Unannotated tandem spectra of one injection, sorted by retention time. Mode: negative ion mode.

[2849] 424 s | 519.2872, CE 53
	79.9581 : 10
	81.9537 : 71
	83.9534 : 12
	83.9584 : 19
	91.9926 : 11
	108.9782 : 11
	236.1197 : 7
	248.8073 : 7
	355.6816 : 7
	519.2916 : 100

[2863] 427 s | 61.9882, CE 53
	61.9883 : 100

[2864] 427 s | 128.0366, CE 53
	67.0620 : 19
	82.1029 : 19
	91.9899 : 80
	128.0371 : 100

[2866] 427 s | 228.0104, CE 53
	61.0722 : 3
	79.9577 : 100
	91.9889 : 9
	91.9949 : 6
	106.0438 : 4
	119.0516 : 19
	121.0309 : 14
	130.0434 : 5
	131.0515 : 5
	143.0514 : 9
	145.0672 : 5
	189.0558 : 10
	199.0068 : 5
	228.0110 : 5

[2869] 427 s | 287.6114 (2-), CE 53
	51.4302 : 7
	61.8174 : 7
	66.9156 : 8
	79.9579 : 75
	80.9655 : 9
	91.9903 : 35
	91.9954 : 10
	93.5414 : 10
	96.8358 : 8
	96.9612 : 100
	106.7751 : 8
	154.4853 : 8
	178.7972 : 9
	188.5687 : 11
	193.6802 : 8
	238.7494 : 8
	287.6129 : 13
	452.1600 : 8
	460.3114 : 9
	478.2653 : 16

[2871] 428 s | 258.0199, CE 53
	61.0716 : 8
	69.0291 : 9
	79.9576 : 100
	91.9936 : 33
	92.9254 : 11
	94.0139 : 10
	108.0230 : 11
	130.0769 : 9
	136.0177 : 17
	223.1270 : 9
	240.9450 : 10

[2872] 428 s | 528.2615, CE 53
	68.0142 : 1
	79.9578 : 100
	80.9657 : 12
	91.9916 : 8
	100.8547 : 2
	106.9823 : 10
	124.0089 : 9
	226.1543 : 2
	406.3607 : 2
	528.2636 : 70

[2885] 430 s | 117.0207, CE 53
	51.9327 : 3
	73.0297 : 100
	99.0099 : 9
	117.0210 : 24

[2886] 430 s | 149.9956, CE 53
	61.9981 : 28
	68.8990 : 27
	87.0365 : 33
	91.9886 : 54
	106.0063 : 56
	149.9958 : 100

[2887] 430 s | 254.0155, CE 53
	61.9883 : 100

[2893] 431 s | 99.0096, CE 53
	53.5811 : 14
	56.8173 : 19
	67.6062 : 21
	71.0140 : 100
	84.1841 : 17
	91.9901 : 39

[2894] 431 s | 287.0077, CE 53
	58.9906 : 2
	79.9578 : 100
	91.9885 : 2
	91.9934 : 3
	94.9818 : 94
	114.0777 : 2
	129.0919 : 2

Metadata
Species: Mus musculus
Instrument: Thermo Q Exactive Orbitrap
Time: 4 h after injection
Material: duodenum intestinal content
Treatment: vehicle (saline)
Sample: chromatography: HILIC; Merck SeQuant ZIC-HILIC (150 x 2.1 mm, 5 µm); sample source: Intestinal content; treatment group: Vehicle
Project: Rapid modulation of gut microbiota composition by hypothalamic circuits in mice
